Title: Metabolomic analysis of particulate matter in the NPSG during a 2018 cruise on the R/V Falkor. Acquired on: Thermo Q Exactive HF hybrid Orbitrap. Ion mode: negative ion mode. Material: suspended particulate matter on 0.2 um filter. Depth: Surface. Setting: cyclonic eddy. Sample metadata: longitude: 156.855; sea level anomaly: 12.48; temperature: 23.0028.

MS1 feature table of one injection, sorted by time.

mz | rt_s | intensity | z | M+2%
277.166 | 240 | 1.0e5 | - | -
140.977 | 240 | 9.6e4 | - | -
135.970 | 241 | 4.6e5 | - | -
60.979 | 241 | 1.6e5 | - | -
137.060 | 241 | 1.1e5 | - | -
189.113 | 241 | 9.3e4 | - | -
178.080 | 242 | 1.7e5 | - | -
68.013 | 243 | 4.7e5 | - | -
124.051 | 243 | 2.4e5 | - | -
227.328 | 243 | 1.6e5 | - | -
331.177 | 243 | 1.6e5 | - | -
217.072 | 243 | 1.4e5 | - | -
145.983 | 243 | 1.3e5 | - | -
389.183 | 243 | 9.8e4 | - | -
61.027 | 244 | 2.7e5 | - | -
241.108 | 244 | 2.1e5 | - | -
229.144 | 244 | 1.5e5 | - | -
301.129 | 244 | 1.4e5 | - | -
329.161 | 244 | 1.3e5 | - | -
125.035 | 244 | 1.1e5 | - | -
184.968 | 244 | 9.7e4 | - | -
180.093 | 245 | 2.5e5 | - | -
229.108 | 245 | 2.1e5 | - | -
96.969 | 245 | 9.3e4 | - | -
261.098 | 245 | 9.0e4 | - | -
191.056 | 245 | 6.9e4 | - | -
172.957 | 246 | 3.2e5 | - | -
359.172 | 246 | 1.1e5 | - | -
249.970 | 247 | 2.0e5 | - | -
137.035 | 247 | 1.3e5 | - | -
345.156 | 247 | 1.1e5 | - | -
299.150 | 247 | 1.1e5 | - | -
231.124 | 247 | 9.5e4 | - | -
375.167 | 247 | 9.4e4 | - | -
169.051 | 247 | 7.3e4 | - | -
305.124 | 248 | 1.9e5 | - | -
61.010 | 248 | 1.7e5 | - | -
405.213 | 248 | 1.3e5 | - | -
349.187 | 248 | 9.9e4 | - | -
311.169 | 248 | 7.3e4 | - | -
287.150 | 249 | 1.0e5 | - | -
290.133 | 250 | 1.3e5 | - | -
343.177 | 250 | 9.3e4 | - | -
92.024 | 251 | 4.4e5 | - | -
130.040 | 251 | 3.9e5 | - | -
68.013 | 251 | 3.8e5 | - | -
107.043 | 251 | 3.7e5 | - | -
96.976 | 251 | 2.9e5 | - | -
278.133 | 251 | 1.7e5 | - | -
134.071 | 251 | 1.5e5 | - | -
101.034 | 251 | 1.2e5 | - | -
121.040 | 251 | 1.1e5 | - | -
82.029 | 252 | 3.8e5 | - | -
65.997 | 252 | 3.4e5 | - | -
138.066 | 252 | 2.5e5 | - | -
100.039 | 252 | 1.1e5 | - | -
60.974 | 253 | 1.6e5 | - | -
164.071 | 253 | 4.4e5 | - | -
199.061 | 253 | 8.5e4 | - | -
157.051 | 254 | 3.4e5 | - | -
134.035 | 254 | 3.4e5 | - | -
186.078 | 254 | 2.4e5 | - | -
365.182 | 254 | 1.2e5 | - | -
165.076 | 254 | 1.1e5 | - | -
200.173 | 254 | 9.5e4 | - | -
165.019 | 254 | 8.9e4 | - | -
171.067 | 255 | 3.6e5 | - | -
154.946 | 256 | 1.6e5 | - | -
239.140 | 256 | 1.2e5 | - | -
61.005 | 256 | 1.2e5 | - | -
255.087 | 256 | 8.0e4 | - | -
301.166 | 257 | 1.2e5 | - | -
131.035 | 258 | 3.8e5 | - | -
61.027 | 258 | 2.7e5 | - | -
119.034 | 258 | 1.1e5 | - | -
194.030 | 258 | 8.7e4 | - | -
158.072 | 258 | 8.4e4 | - | -
111.019 | 259 | 2.4e5 | - | -
198.078 | 259 | 1.9e5 | - | -
227.326 | 259 | 1.7e5 | - | -
263.114 | 259 | 1.7e5 | - | -
122.035 | 259 | 1.6e5 | - | -
329.161 | 259 | 1.4e5 | - | -
124.998 | 259 | 1.3e5 | - | -
319.140 | 259 | 1.1e5 | - | -
205.108 | 259 | 1.0e5 | - | -
231.124 | 259 | 9.0e4 | - | -
84.008 | 260 | 1.7e5 | - | -
281.997 | 260 | 1.5e5 | - | -
359.171 | 260 | 1.0e5 | - | -
167.071 | 260 | 8.2e4 | - | -
363.166 | 261 | 1.4e5 | - | -
373.187 | 261 | 1.3e5 | - | -
203.056 | 261 | 1.1e5 | - | -
311.169 | 261 | 1.1e5 | - | -
290.133 | 261 | 1.0e5 | - | -
285.135 | 262 | 1.5e5 | - | -
216.025 | 262 | 1.4e5 | - | -
331.140 | 262 | 1.3e5 | - | -
72.992 | 262 | 1.2e5 | - | -
287.150 | 262 | 1.1e5 | - | -
283.119 | 262 | 1.1e5 | - | -
184.967 | 262 | 9.8e4 | - | -
229.144 | 263 | 1.5e5 | - | -
293.161 | 263 | 1.4e5 | - | -
191.092 | 263 | 1.4e5 | - | -
137.940 | 263 | 1.4e5 | - | -
92.049 | 263 | 1.2e5 | - | -
260.122 | 263 | 1.2e5 | - | -
166.050 | 263 | 1.3e5 | - | -
393.214 | 263 | 9.0e4 | - | -
122.060 | 263 | 7.0e4 | - | -
121.051 | 264 | 5.4e5 | - | -
171.067 | 264 | 5.3e5 | - | -
105.045 | 264 | 5.2e5 | - | -
120.056 | 264 | 5.2e5 | - | -
118.040 | 264 | 4.3e5 | - | -
130.040 | 264 | 4.2e5 | - | -
133.051 | 264 | 3.4e5 | - | -
152.038 | 264 | 2.1e5 | - | -
183.066 | 264 | 1.4e5 | - | -
345.156 | 264 | 1.4e5 | - | -
133.040 | 264 | 1.2e5 | - | -
93.008 | 264 | 1.1e5 | - | -
127.075 | 264 | 9.7e4 | - | -
108.056 | 264 | 9.6e4 | - | -
127.039 | 265 | 3.0e5 | - | -
162.066 | 265 | 1.7e5 | - | -
60.980 | 265 | 1.7e5 | - | -
131.035 | 266 | 4.0e5 | - | -
299.150 | 266 | 1.3e5 | - | -
293.124 | 266 | 1.2e5 | - | -
277.166 | 266 | 1.2e5 | - | -
157.086 | 266 | 1.1e5 | - | -
117.055 | 266 | 1.0e5 | - | -
325.184 | 266 | 8.9e4 | - | -
235.082 | 267 | 1.3e5 | - | -
349.187 | 267 | 1.1e5 | - | -
287.114 | 268 | 1.6e5 | - | -
200.173 | 268 | 1.3e5 | - | -
403.197 | 268 | 8.6e4 | - | -
153.091 | 268 | 8.1e4 | - | -
125.035 | 269 | 1.0e5 | - | -
172.007 | 270 | 2.7e5 | - | -
61.027 | 270 | 2.6e5 | - | -
312.902 | 270 | 1.1e5 | - | -
60.016 | 270 | 1.1e5 | - | -
99.019 | 270 | 9.6e4 | - | -
225.113 | 272 | 8.8e4 | - | -
129.055 | 273 | 4.4e5 | - | -
113.060 | 273 | 2.1e5 | - | -
301.166 | 273 | 1.1e5 | - | -
125.899 | 274 | 1.0e5 | - | -
140.977 | 275 | 9.5e4 | - | -
60.957 | 276 | 2.4e5 | - | -
120.056 | 278 | 4.2e5 | - | -
105.045 | 278 | 4.2e5 | - | -
123.055 | 278 | 4.2e5 | - | -
134.035 | 278 | 3.5e5 | - | -
171.067 | 278 | 3.3e5 | - | -
107.043 | 278 | 3.2e5 | - | -
63.991 | 278 | 1.8e5 | - | -
144.056 | 278 | 1.5e5 | - | -
145.983 | 278 | 1.1e5 | - | -
116.024 | 278 | 8.9e4 | - | -
60.967 | 279 | 4.6e5 | - | -
131.035 | 279 | 3.3e5 | - | -
60.957 | 279 | 2.7e5 | - | -
198.078 | 279 | 1.4e5 | - | -
90.009 | 279 | 1.4e5 | - | -
103.039 | 281 | 1.5e5 | - | -
111.044 | 281 | 1.2e5 | - | -
82.029 | 282 | 5.4e5 | - | -
82.040 | 282 | 5.1e5 | - | -
148.051 | 282 | 4.1e5 | - | -
136.051 | 282 | 4.1e5 | - | -
65.997 | 282 | 3.4e5 | - | -
163.062 | 282 | 3.4e5 | - | -
133.051 | 282 | 3.4e5 | - | -
111.055 | 282 | 3.3e5 | - | -
110.035 | 282 | 3.1e5 | - | -
124.051 | 282 | 2.7e5 | - | -
122.035 | 282 | 2.5e5 | - | -
162.067 | 282 | 2.4e5 | - | -
108.019 | 282 | 2.2e5 | - | -
95.024 | 282 | 2.1e5 | - | -
97.040 | 282 | 2.0e5 | - | -
93.008 | 282 | 1.6e5 | - | -
60.974 | 282 | 1.3e5 | - | -
150.055 | 282 | 1.1e5 | - | -
219.175 | 283 | 3.9e5 | - | -
114.019 | 283 | 2.4e5 | - | -
125.060 | 283 | 1.1e5 | - | -
60.870 | 284 | 5.4e5 | - | -
61.009 | 285 | 1.5e5 | - | -
331.140 | 285 | 1.1e5 | - | -
261.135 | 285 | 8.8e4 | - | -
560.876 | 286 | 2.1e5 | - | -
215.837 | 286 | 1.1e5 | - | -
373.187 | 288 | 1.3e5 | - | -
153.091 | 288 | 9.5e4 | - | -
92.024 | 289 | 3.7e5 | - | -
122.035 | 289 | 1.7e5 | - | -
61.006 | 289 | 1.2e5 | - | -
171.138 | 290 | 1.9e5 | - | -
135.030 | 290 | 1.8e5 | - | -
227.320 | 290 | 1.7e5 | - | -
61.011 | 290 | 1.4e5 | - | -
61.027 | 291 | 2.9e5 | - | -
277.166 | 291 | 1.3e5 | - | -
301.129 | 291 | 8.7e4 | - | -
227.201 | 292 | 1.1e5 | - | -
60.016 | 292 | 9.2e4 | - | -
101.034 | 293 | 1.2e5 | - | -
75.993 | 293 | 1.2e5 | - | -
189.113 | 293 | 1.0e5 | - | -
119.034 | 294 | 1.3e5 | - | -
127.075 | 294 | 1.1e5 | - | -
169.086 | 294 | 1.1e5 | - | -
125.060 | 294 | 7.4e4 | - | -
199.134 | 294 | 1.2e5 | - | -
60.870 | 296 | 4.0e5 | - | -
82.040 | 297 | 4.8e5 | - | -
92.024 | 297 | 4.6e5 | - | -
65.013 | 297 | 3.4e5 | - | -
82.029 | 298 | 3.3e5 | - | -
100.039 | 298 | 1.3e5 | - | -
121.065 | 298 | 7.7e4 | - | -
193.072 | 299 | 8.1e4 | - | -
357.192 | 302 | 8.6e4 | - | -
431.229 | 302 | 8.3e4 | - | -
150.030 | 302 | 7.1e4 | - | -
61.002 | 302 | 5.0e5 | - | -
125.899 | 302 | 9.2e4 | - | -
131.035 | 303 | 5.0e5 | - | -
130.040 | 303 | 4.6e5 | - | -
157.051 | 303 | 3.9e5 | - | -
134.035 | 303 | 3.7e5 | - | -
107.024 | 303 | 3.2e5 | - | -
65.997 | 303 | 2.7e5 | - | -
99.019 | 303 | 1.6e5 | - | -
96.056 | 303 | 1.6e5 | - | -
116.024 | 303 | 7.3e4 | - | -
60.974 | 304 | 1.5e5 | - | -
352.894 | 304 | 7.4e4 | - | -
361.187 | 305 | 1.2e5 | - | -
206.075 | 305 | 9.7e4 | - | -
125.060 | 305 | 9.0e4 | - | -
133.051 | 306 | 3.5e5 | - | -
111.055 | 306 | 2.8e5 | - | -
122.035 | 306 | 2.5e5 | - | -
217.072 | 306 | 2.1e5 | - | -
191.092 | 306 | 1.9e5 | - | -
198.078 | 306 | 1.6e5 | - | -
146.035 | 306 | 1.4e5 | - | -
203.056 | 306 | 1.3e5 | - | -
133.040 | 306 | 1.0e5 | - | -
72.992 | 306 | 9.3e4 | - | -
189.113 | 306 | 9.2e4 | - | -
202.073 | 306 | 8.6e4 | - | -
133.059 | 306 | 7.9e4 | - | -
285.135 | 307 | 1.7e5 | - | -
169.086 | 307 | 1.1e5 | - | -
166.050 | 307 | 1.0e5 | - | -
407.193 | 307 | 1.0e5 | - | -
186.078 | 308 | 2.5e5 | - | -
190.073 | 308 | 1.3e5 | - | -
199.061 | 308 | 1.1e5 | - | -
185.118 | 308 | 8.7e4 | - | -
155.082 | 308 | 7.2e4 | - | -
235.119 | 309 | 4.5e5 | - | -
233.103 | 309 | 3.5e5 | - | -
278.133 | 309 | 2.4e5 | - | -
245.139 | 309 | 1.8e5 | - | -
261.098 | 309 | 1.7e5 | - | -
301.129 | 309 | 1.6e5 | - | -
293.124 | 309 | 1.4e5 | - | -
393.213 | 309 | 1.1e5 | - | -
311.169 | 309 | 8.8e4 | - | -
273.135 | 310 | 5.3e5 | - | -
237.124 | 310 | 3.0e5 | - | -
257.103 | 310 | 2.6e5 | - | -
275.150 | 310 | 1.9e5 | - | -
243.087 | 310 | 1.7e5 | - | -
405.213 | 310 | 1.7e5 | - | -
60.958 | 310 | 1.7e5 | - | -
103.039 | 310 | 1.5e5 | - | -
205.108 | 310 | 1.4e5 | - | -
275.114 | 310 | 3.6e5 | - | -
349.187 | 310 | 1.9e5 | - | -
157.015 | 310 | 9.9e4 | - | -
121.040 | 310 | 9.8e4 | - | -
231.087 | 311 | 4.2e5 | - | -
154.946 | 311 | 9.7e4 | - | -
229.072 | 311 | 9.5e4 | - | -
359.208 | 311 | 9.3e4 | - | -
85.998 | 311 | 8.8e4 | - | -
391.198 | 312 | 2.7e5 | - | -
373.187 | 312 | 1.6e5 | - | -
249.098 | 312 | 1.5e5 | - | -
287.150 | 312 | 1.3e5 | - | -
77.968 | 312 | 6.8e4 | - | -
227.092 | 313 | 1.6e5 | - | -
157.086 | 313 | 1.3e5 | - | -
227.201 | 313 | 1.2e5 | - | -
440.861 | 313 | 1.2e5 | - | -
183.066 | 313 | 1.1e5 | - | -
214.080 | 313 | 8.4e4 | - | -
135.030 | 313 | 7.1e4 | - | -
277.166 | 314 | 2.5e5 | - | -
235.082 | 315 | 2.1e5 | - | -
60.974 | 315 | 1.9e5 | - | -
318.164 | 315 | 1.6e5 | - | -
331.140 | 315 | 1.5e5 | - | -
299.114 | 315 | 1.2e5 | - | -
312.902 | 315 | 1.1e5 | - | -
153.091 | 315 | 9.8e4 | - | -
96.984 | 315 | 7.6e4 | - | -
341.161 | 315 | 6.4e4 | - | -
90.008 | 316 | 9.9e4 | - | -
225.089 | 316 | 7.6e4 | - | -
375.203 | 317 | 2.4e5 | - | -
301.166 | 317 | 1.6e5 | - | -
377.182 | 317 | 1.2e5 | - | -
185.118 | 317 | 1.2e5 | - | -
403.198 | 317 | 1.0e5 | - | -
145.983 | 317 | 1.0e5 | - | -
259.082 | 317 | 9.4e4 | - | -
334.159 | 317 | 8.7e4 | - | -
319.140 | 318 | 1.4e5 | - | -
189.113 | 318 | 8.6e4 | - | -
347.171 | 319 | 3.5e5 | - | -
151.039 | 319 | 1.8e5 | - | -
205.159 | 319 | 9.0e4 | - | -
60.870 | 319 | 5.6e5 | - | -
199.133 | 319 | 1.1e5 | - | -
169.098 | 319 | 9.3e4 | - | -
149.046 | 320 | 1.5e5 | - | -
191.056 | 320 | 8.1e4 | - | -
61.009 | 321 | 2.1e5 | - | -
121.028 | 321 | 1.4e5 | - | -
117.091 | 321 | 9.4e4 | - | -
206.075 | 321 | 7.9e4 | - | -
61.027 | 322 | 2.6e5 | - | -
239.140 | 322 | 1.6e5 | - | -
60.979 | 322 | 1.4e5 | - | -
124.998 | 322 | 1.2e5 | - | -
111.019 | 323 | 1.3e5 | - | -
65.013 | 324 | 5.5e5 | - | -
65.997 | 324 | 4.3e5 | - | -
110.035 | 324 | 3.0e5 | - | -
95.024 | 324 | 2.4e5 | - | -
114.018 | 324 | 2.0e5 | - | -
134.071 | 324 | 1.7e5 | - | -
93.008 | 324 | 1.4e5 | - | -
139.050 | 324 | 1.2e5 | - | -
357.192 | 324 | 1.2e5 | - | -
216.095 | 324 | 8.3e4 | - | -
105.045 | 325 | 5.0e5 | - | -
121.051 | 325 | 4.8e5 | - | -
120.056 | 325 | 4.7e5 | - | -
148.051 | 325 | 4.1e5 | - | -
118.040 | 325 | 3.9e5 | - | -
136.051 | 325 | 3.9e5 | - | -
171.067 | 325 | 3.7e5 | - | -
130.040 | 325 | 3.6e5 | - | -
150.066 | 325 | 3.2e5 | - | -
131.035 | 325 | 3.2e5 | - | -
163.062 | 325 | 3.1e5 | - | -
157.051 | 325 | 2.8e5 | - | -
147.066 | 325 | 2.7e5 | - | -
227.201 | 325 | 1.3e5 | - | -
172.062 | 325 | 9.9e4 | - | -
165.077 | 326 | 1.5e5 | - | -
74.024 | 326 | 8.6e4 | - | -
375.166 | 326 | 8.2e4 | - | -
169.050 | 326 | 6.9e4 | - | -
315.145 | 327 | 2.0e5 | - | -
63.999 | 327 | 1.4e5 | - | -
287.150 | 327 | 1.1e5 | - | -
154.947 | 327 | 1.1e5 | - | -
247.082 | 328 | 1.4e5 | - | -
71.013 | 328 | 1.3e5 | - | -
259.082 | 328 | 7.9e4 | - | -
96.959 | 329 | 9.6e4 | - | -
83.049 | 329 | 1.3e5 | - | -
200.173 | 329 | 1.2e5 | - | -
203.056 | 330 | 1.1e5 | - | -
135.944 | 331 | 2.9e5 | - | -
290.133 | 331 | 1.4e5 | - | -
123.044 | 331 | 1.1e5 | - | -
156.942 | 331 | 7.6e4 | - | -
65.013 | 332 | 4.6e5 | - | -
255.087 | 332 | 9.9e4 | - | -
197.082 | 332 | 6.9e4 | - | -
329.161 | 333 | 1.7e5 | - | -
359.172 | 333 | 1.3e5 | - | -
111.044 | 333 | 1.2e5 | - | -
333.192 | 333 | 9.3e4 | - | -
229.072 | 333 | 8.8e4 | - | -
